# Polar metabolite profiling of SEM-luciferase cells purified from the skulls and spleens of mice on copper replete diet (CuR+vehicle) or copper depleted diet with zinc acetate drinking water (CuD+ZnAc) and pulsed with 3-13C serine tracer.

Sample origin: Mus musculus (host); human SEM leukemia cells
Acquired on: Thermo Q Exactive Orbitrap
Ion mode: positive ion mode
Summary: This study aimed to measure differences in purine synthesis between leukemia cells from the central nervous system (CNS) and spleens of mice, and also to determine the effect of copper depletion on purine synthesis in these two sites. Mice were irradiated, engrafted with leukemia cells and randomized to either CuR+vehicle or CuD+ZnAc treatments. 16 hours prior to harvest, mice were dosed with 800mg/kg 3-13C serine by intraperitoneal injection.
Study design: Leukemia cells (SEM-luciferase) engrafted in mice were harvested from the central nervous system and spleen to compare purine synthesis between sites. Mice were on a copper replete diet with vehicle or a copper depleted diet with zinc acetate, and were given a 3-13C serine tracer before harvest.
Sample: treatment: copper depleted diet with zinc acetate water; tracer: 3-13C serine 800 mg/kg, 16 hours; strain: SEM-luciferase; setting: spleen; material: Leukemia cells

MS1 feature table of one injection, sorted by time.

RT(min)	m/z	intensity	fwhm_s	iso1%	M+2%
5.33	275.066	1.2e5	20	-	-
5.33	131.156	9.9e4	10	-	-
5.33	144.174	9.7e4	5	-	-
5.33	164.006	9.6e4	16	-	-
5.33	191.163	7.8e4	20	-	-
5.35	84.044	5.7e5	39	-	-
5.35	72.044	4.0e5	44	-	-
5.35	159.076	2.0e5	23	-	-
5.35	134.081	1.3e5	21	-	-
5.35	188.127	1.1e5	63	-	-
5.35	126.054	1.0e5	15	-	-
5.35	103.051	8.4e4	23	-	-
5.37	189.086	1.3e5	5	-	-
5.37	95.060	1.2e5	50	-	-
5.37	213.121	1.1e5	10	-	-
5.37	320.064	1.1e5	28	-	-
5.37	174.075	9.7e4	23	-	-
5.37	121.062	8.7e4	20	-	-
5.37	163.075	8.2e4	7	-	-
5.37	162.075	7.9e4	10	-	-
5.37	355.323	7.5e4	17	-	-
5.37	121.028	6.6e4	8	-	-
5.37	337.315	6.5e4	8	-	-
5.39	229.150	8.2e4	19	-	-
5.41	349.071	6.8e5	10	-	-
5.41	428.059	6.2e5	9	-	-
5.41	167.081	5.2e5	7	-	-
5.41	240.046	4.3e5	7	-	-
5.41	249.102	4.3e5	6	-	-
5.41	141.065	3.2e5	21	-	-
5.41	258.053	2.8e5	8	-	-
5.41	155.081	2.6e5	7	-	-
5.41	215.064	2.6e5	23	-	-
5.41	166.070	2.5e5	27	-	-
5.41	232.077	2.4e5	38	-	-
5.41	261.123	2.0e5	88	-	-
5.41	166.097	1.6e5	8	-	-
5.41	149.070	1.6e5	14	-	-
5.41	214.069	1.6e5	44	-	-
5.41	183.076	1.5e5	16	-	-
